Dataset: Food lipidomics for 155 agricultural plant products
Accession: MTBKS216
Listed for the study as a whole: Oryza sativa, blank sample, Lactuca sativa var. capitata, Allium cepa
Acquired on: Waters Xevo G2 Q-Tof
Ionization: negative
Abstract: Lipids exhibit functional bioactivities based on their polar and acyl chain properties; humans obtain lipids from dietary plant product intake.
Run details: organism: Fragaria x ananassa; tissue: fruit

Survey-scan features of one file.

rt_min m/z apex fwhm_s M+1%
5.62 708.616 3.2e2 2 -
5.62 810.611 2.1e2 2 -
5.62 219.845 1.5e2 5 -
5.62 123.054 1.2e2 2 -
5.62 485.277 1.2e2 2 -
5.62 319.227 1.1e2 5 -
5.63 684.615 2.3e2 4 -
5.63 685.627 1.9e2 1 -
5.63 191.025 1.2e2 2 -
5.63 116.928 2.8e2 2 -
5.63 322.717 2.4e2 2 -
5.64 731.624 3.0e2 3 -
5.64 106.038 1.5e2 4 -
5.65 514.436 4.7e2 4 -
5.65 697.477 3.2e2 6 -
5.65 895.653 2.8e2 6 -
5.65 320.712 2.7e2 5 -
5.65 709.614 1.2e2 4 -
5.67 430.632 2.7e2 5 -
5.68 828.564 2.4e2 6 -
5.69 682.634 2.4e2 3 -
5.69 896.681 1.4e2 4 -
5.70 745.620 5.0e2 2 -
5.70 924.673 1.8e2 6 -
5.70 197.806 1.2e2 5 -
5.71 831.633 1.9e2 4 -
5.72 121.041 1.8e2 3 -
5.72 812.594 1.1e2 5 -
5.73 826.558 2.1e2 4 -
5.73 810.601 2.0e2 4 -
5.73 778.580 1.6e2 2 -
5.73 841.612 5.0e2 6 -
5.73 219.851 4.1e2 3 -
5.73 713.608 3.0e2 4 -
5.73 101.934 1.7e2 4 -
5.73 876.647 1.7e2 5 -
5.73 900.662 1.1e2 3 -
5.73 142.885 2.9e2 2 -
5.73 134.894 1.3e2 5 -
5.73 187.942 1.1e2 2 -
5.73 139.006 9.3e1 2 -
5.74 197.809 2.8e2 1 -
5.74 696.476 2.2e2 5 -
5.74 832.636 1.7e2 3 -
5.74 195.807 4.2e2 1 -
5.74 694.451 1.8e2 2 -
5.74 110.041 1.3e2 3 -
5.74 998.682 1.2e2 2 -
5.75 697.485 4.4e2 2 -
5.75 918.720 3.5e2 2 -
5.75 798.601 2.3e2 2 -
5.76 107.029 8.4e1 2 -
5.76 1005.717 2.9e2 2 -
5.76 843.640 2.5e2 2 -
5.77 671.458 4.8e2 2 -
5.77 159.975 2.3e2 3 -
5.77 946.617 8.5e1 2 -
5.77 727.620 2.0e2 2 -
5.77 134.890 1.6e2 2 -
5.78 693.460 2.5e2 1 -
5.78 322.709 4.7e2 3 -
5.78 221.842 2.1e2 2 -
5.78 1050.563 1.4e2 2 -
5.78 423.423 1.4e2 2 -
5.79 968.683 4.5e2 2 -
5.79 320.718 3.1e2 8 -
5.79 831.628 2.2e2 1 -
5.79 130.037 1.5e2 2 -
5.79 1002.755 4.2e2 1 50
5.79 828.584 2.6e2 2 -
5.79 909.695 2.4e2 2 -
5.79 101.931 2.0e2 2 -
5.79 115.005 1.7e2 2 -
5.79 844.636 1.4e2 3 -
5.79 1052.540 1.0e2 2 -
5.79 922.573 2.2e2 2 -
5.80 227.933 2.6e2 2 -
5.80 1032.708 1.4e2 2 -
5.80 916.590 1.2e2 2 -
5.80 151.052 9.3e1 3 -
5.80 195.811 4.4e2 2 -
5.80 909.679 1.8e2 3 85
5.81 814.635 4.0e2 3 -
5.81 142.886 1.6e2 2 -
5.81 127.053 1.2e2 2 -
5.81 144.923 2.2e2 2 -
5.81 876.619 1.8e2 2 -
5.81 200.859 1.0e2 1 -
5.81 1080.741 1.1e2 2 -
5.82 1051.756 3.2e2 1 -
5.82 693.456 2.7e2 2 -
5.82 696.474 2.1e2 2 -
5.82 122.034 2.0e2 1 -
5.82 1009.727 8.5e1 3 -
5.83 192.034 1.5e2 1 -
5.83 1031.701 1.2e2 2 -
5.84 798.612 2.4e2 2 -
5.84 910.597 1.7e2 2 -
5.84 130.038 1.5e2 2 -
5.84 868.675 4.9e2 2 -
5.84 697.476 2.6e2 2 -
5.84 800.606 1.5e2 3 -
5.84 1079.738 3.0e2 3 -
5.84 134.895 2.6e2 2 -
5.84 670.462 1.8e2 3 -
5.84 1002.733 1.8e2 3 -
5.85 1008.730 3.7e2 2 -
5.85 219.843 2.6e2 7 -
5.85 150.065 2.6e2 2 -
5.85 942.713 2.2e2 2 -
5.85 182.834 8.6e1 2 -
5.85 1079.770 3.1e2 2 -
5.86 195.808 4.3e2 2 -
5.86 745.634 3.4e2 3 -
5.86 197.808 2.6e2 2 -
5.86 162.893 1.2e2 4 -
5.86 1096.730 1.1e2 4 -
5.86 121.047 1.0e2 2 -
5.87 800.619 4.2e2 4 -
5.87 299.198 3.9e2 6 -
5.87 159.979 2.3e2 1 -
5.87 148.049 1.4e2 2 -
5.87 146.877 1.2e2 4 -
5.87 1261.711 1.7e2 5 -
5.88 868.645 3.8e2 5 79
5.88 901.729 3.2e2 2 -
5.88 115.005 3.2e2 4 -
5.88 941.715 1.9e2 2 -
5.88 728.637 4.7e2 1 -
5.88 322.711 3.6e2 3 -
5.88 485.283 1.8e2 1 -
5.89 729.643 4.6e2 1 -
5.89 917.709 3.7e2 1 -
5.89 1080.745 1.9e2 2 -
5.89 221.844 1.6e2 3 -
5.89 871.674 1.6e2 2 -
5.89 119.026 1.3e2 2 -
5.89 199.804 1.1e2 3 -
5.89 896.667 3.2e2 2 -
5.89 200.859 1.5e2 4 -
5.89 106.040 1.5e2 5 -
5.90 219.848 3.0e2 5 -
5.90 682.636 1.9e2 2 -
5.90 138.019 1.4e2 3 -
5.90 1014.698 2.4e2 2 -
5.91 900.706 4.6e2 3 -
5.91 850.623 2.8e2 2 -
5.91 197.809 2.6e2 12 -
5.91 891.690 1.9e2 2 -
5.91 137.008 1.7e2 1 -
5.91 123.058 2.6e2 2 -
5.91 121.041 2.2e2 2 -
5.91 300.210 1.2e2 1 -
5.91 758.648 2.4e2 3 -
5.91 110.037 1.2e2 4 -
5.92 109.040 3.9e2 5 -
5.92 895.662 2.4e2 2 -
5.92 916.695 1.5e2 2 -
5.92 144.886 3.1e2 5 -
5.92 670.454 2.6e2 3 -
5.92 869.636 1.8e2 3 -
5.93 109.042 5.0e2 2 -
5.93 952.696 1.5e2 4 -
5.94 730.625 3.0e2 5 -
5.94 741.654 2.1e2 2 -
5.94 887.656 1.7e2 2 -
5.95 322.719 3.4e2 4 -
5.95 134.894 1.6e2 4 -
5.95 712.637 3.1e2 4 -
5.95 740.635 3.1e2 5 -
5.95 669.456 2.6e2 3 -
5.96 740.647 3.6e2 3 -
5.98 922.686 2.7e2 4 74
5.98 191.015 2.1e2 4 -
6.00 925.674 1.9e2 3 -
6.00 106.043 1.5e2 6 -
6.01 324.717 2.5e2 5 -
6.01 1055.783 2.7e2 2 -
6.01 123.057 2.1e2 7 -
6.01 150.070 2.0e2 3 -
6.01 102.935 1.0e2 5 -
6.02 107.027 1.8e2 4 -
6.02 142.884 1.8e2 4 -
6.02 130.046 1.7e2 2 -
6.03 890.636 2.3e2 3 -
6.03 697.482 2.3e2 10 -
6.03 101.931 1.7e2 4 -
6.04 669.458 3.4e2 3 -
6.04 983.723 3.1e2 3 -
6.04 838.631 2.4e2 4 -
6.04 982.625 1.4e2 2 -
6.05 136.052 1.5e2 10 -
6.06 924.600 5.0e2 7 -
6.06 884.588 3.9e2 3 -
6.06 927.559 3.7e2 3 -
6.06 124.051 3.1e2 3 -
6.06 1008.611 1.7e2 3 -
6.06 970.506 1.1e2 4 -
6.08 115.006 3.4e2 4 -
6.08 960.652 1.9e2 4 -
6.08 895.615 1.7e2 4 -
6.08 694.445 1.0e2 5 -
6.09 926.562 4.5e2 7 -
6.09 889.616 4.7e2 3 -
6.09 107.024 1.2e2 3 -
6.09 137.035 9.6e1 6 -
6.10 672.473 2.1e2 4 -
6.10 146.879 1.8e2 4 -
6.11 121.041 2.7e2 4 -
6.11 221.844 3.4e2 3 -
6.11 699.498 2.1e2 2 -
6.12 702.614 3.4e2 3 -
6.12 883.651 2.5e2 2 -
6.12 983.633 1.1e2 1 -
6.12 729.631 4.2e2 3 -
6.12 719.455 1.3e2 3 -
6.12 862.654 1.1e2 2 -
6.12 101.935 2.5e2 9 -
6.12 1009.742 1.9e2 4 -
6.13 872.657 4.9e2 1 -
6.13 322.713 3.9e2 2 -
6.13 130.038 1.1e2 6 -
6.13 124.053 1.0e2 4 -
6.13 696.472 3.4e2 3 -
6.13 197.807 3.2e2 4 -
6.13 882.651 2.4e2 3 -
6.14 134.035 3.0e2 3 -
6.14 729.641 2.4e2 2 -
6.14 691.426 2.6e2 3 -
6.14 299.203 4.7e2 2 -
6.14 219.847 4.1e2 2 -
6.14 142.882 2.6e2 3 -
6.14 191.012 1.2e2 2 -
6.14 814.635 1.2e2 1 -
6.15 669.453 3.6e2 5 -
6.15 195.811 3.3e2 7 -
6.15 871.670 1.7e2 2 -
6.15 137.031 1.0e2 4 -
6.16 1003.746 4.8e2 4 61
6.16 889.646 1.3e2 2 -
6.16 713.648 3.8e2 2 -
6.16 873.668 3.3e2 4 -
6.16 106.042 2.8e2 2 -
6.17 862.675 3.4e2 4 -
6.17 200.858 1.5e2 4 -
6.17 159.979 2.1e2 5 -
6.18 852.635 4.8e2 3 -
6.18 898.682 2.9e2 4 -
6.18 697.477 2.8e2 6 -
6.18 344.191 1.7e2 4 -
6.19 121.042 1.9e2 4 -
6.19 853.651 1.2e2 4 -
6.20 714.611 1.8e2 3 -
6.21 123.056 2.2e2 7 -
6.21 725.652 2.0e2 5 -
6.21 134.034 1.4e2 4 -
6.21 901.658 1.4e2 4 -
6.21 115.006 2.9e2 4 -
6.22 771.646 1.3e2 3 -
6.23 878.648 1.7e2 6 -
6.23 119.025 1.0e2 2 -
6.23 109.037 3.2e2 3 -
6.23 300.207 1.2e2 6 -
6.23 145.056 1.0e2 2 -
6.24 320.711 3.8e2 3 -
6.24 1442.926 3.6e2 2 -
6.24 324.712 2.2e2 1 -
6.24 136.894 1.0e2 2 -
6.24 927.683 1.7e2 2 -
6.24 115.922 4.7e2 1 -
6.24 850.640 4.7e2 3 -
6.24 671.468 4.3e2 2 -
6.24 191.021 2.4e2 3 -
6.24 148.047 1.0e2 2 -
6.25 693.452 4.1e2 2 -
6.25 894.652 1.6e2 2 -
6.25 110.043 1.2e2 2 -
6.26 826.641 3.8e2 3 -
6.26 1093.753 1.0e2 3 -
6.26 899.692 2.2e2 3 -
6.26 182.837 1.8e2 3 -
6.26 125.033 1.0e2 3 -
6.27 115.004 4.9e2 2 -
6.27 197.811 3.8e2 2 -
6.27 200.858 1.7e2 2 -
6.28 1443.930 3.3e2 4 -
6.28 136.053 3.0e2 3 -
6.28 430.634 1.1e2 3 -
6.28 695.471 5.0e2 5 -
6.28 144.881 3.7e2 8 -
6.28 142.882 3.4e2 4 -
6.28 159.976 2.4e2 4 -
6.29 107.018 2.2e2 2 -
6.29 1031.780 3.9e2 2 -
6.29 221.839 1.9e2 4 -
6.30 1055.788 4.2e2 2 -
6.30 217.987 1.9e2 2 -
6.30 691.446 1.8e2 3 -
6.30 1441.935 4.5e2 2 -
6.30 134.895 2.3e2 3 -
6.30 320.713 3.2e2 3 -
6.30 451.453 3.1e2 1 -
6.30 1463.902 1.1e2 2 -
6.31 101.932 3.9e2 1 -
6.31 324.713 1.5e2 2 -
6.31 672.479 1.2e2 2 -
6.31 299.202 4.7e2 2 -
6.31 261.893 1.6e2 3 -
6.31 226.905 1.4e2 2 -
6.32 195.811 3.1e2 4 -
6.32 670.462 2.2e2 3 -
6.32 136.050 1.4e2 3 -
6.32 120.021 1.0e2 3 -
6.32 697.479 3.5e2 2 -
6.32 1056.780 2.8e2 2 -
6.32 142.886 1.5e2 2 -
6.33 115.001 2.3e2 4 -
6.33 773.667 9.9e1 2 -
6.33 187.943 2.2e2 2 -
6.33 123.058 1.8e2 1 -
6.33 136.894 9.6e1 4 -
6.33 852.643 4.4e2 3 -
6.33 200.866 1.1e2 2 -
6.34 693.474 4.7e2 3 -
6.34 115.922 8.7e1 3 -
6.34 1442.918 3.3e2 3 -
6.34 915.680 1.7e2 3 -
6.35 106.041 3.1e2 2 -
6.35 726.657 2.4e2 2 -
6.36 124.053 1.8e2 3 -
6.36 115.005 3.9e2 3 -
6.37 826.653 3.3e2 3 -
6.37 159.973 1.6e2 2 -
6.38 1441.914 2.6e2 2 -
6.38 693.447 2.0e2 2 -
6.38 243.904 1.2e2 3 -
6.39 1055.794 3.1e2 2 -
6.39 691.438 1.8e2 3 -
6.39 200.855 9.1e1 2 -
6.39 134.035 1.5e2 8 -
6.39 144.920 1.4e2 3 -
6.40 699.492 2.5e2 4 -
6.40 697.491 2.1e2 2 -
6.40 671.475 3.8e2 2 -
6.40 898.694 3.0e2 4 -
6.40 106.040 1.1e2 1 -
6.40 1005.780 1.8e2 2 -
6.40 162.069 1.1e2 2 -
6.41 320.716 4.4e2 5 -
6.41 322.715 3.6e2 4 -
6.41 137.033 1.8e2 2 -
6.41 136.054 1.4e2 2 -
6.42 669.461 4.4e2 3 40
6.42 1055.775 3.2e2 2 -
6.42 755.649 1.8e2 4 -
6.42 200.860 1.2e2 2 -
6.42 780.457 8.6e1 2 -
6.42 873.683 2.0e2 3 -
6.42 102.929 1.5e2 1 -
6.42 739.675 1.2e2 2 -
6.43 852.640 2.4e2 1 -
6.43 299.198 2.8e2 4 -
6.43 320.711 3.8e2 2 -
6.43 197.805 3.2e2 1 -
6.44 826.626 1.8e2 2 -
6.44 1005.765 4.4e2 4 -
6.44 257.822 9.7e1 3 -
6.45 1006.765 4.7e2 3 -
6.45 697.481 3.2e2 4 -
6.45 738.666 3.5e2 2 -
6.45 896.672 2.7e2 4 -
6.45 755.668 2.6e2 3 -
6.45 101.933 2.2e2 1 -
6.45 142.887 1.9e2 2 -
6.45 195.814 1.8e2 2 -
6.45 1418.921 1.4e2 3 -
6.45 691.427 8.6e1 3 -
6.46 324.715 3.1e2 3 -
6.46 142.878 2.0e2 2 -
6.46 137.010 1.9e2 3 -
6.46 852.658 1.2e2 2 -
6.47 199.803 4.6e2 1 -
6.47 197.814 2.0e2 4 -
6.47 226.899 1.4e2 3 -
6.47 288.752 9.7e1 2 -
6.47 195.810 3.9e2 1 -
6.47 699.503 1.7e2 4 -
6.48 156.979 1.4e2 3 -
6.48 874.679 1.0e2 1 -
6.48 144.882 2.9e2 3 -
6.48 199.807 2.8e2 3 -
6.48 697.490 2.2e2 2 -
6.49 322.712 3.2e2 2 -
6.49 669.448 3.0e2 2 -
6.49 219.847 2.9e2 3 -
6.49 134.897 2.4e2 3 -
6.49 855.668 1.6e2 2 -
6.49 299.200 4.6e2 2 -
6.49 318.712 1.5e2 2 -
6.50 320.718 3.4e2 2 -
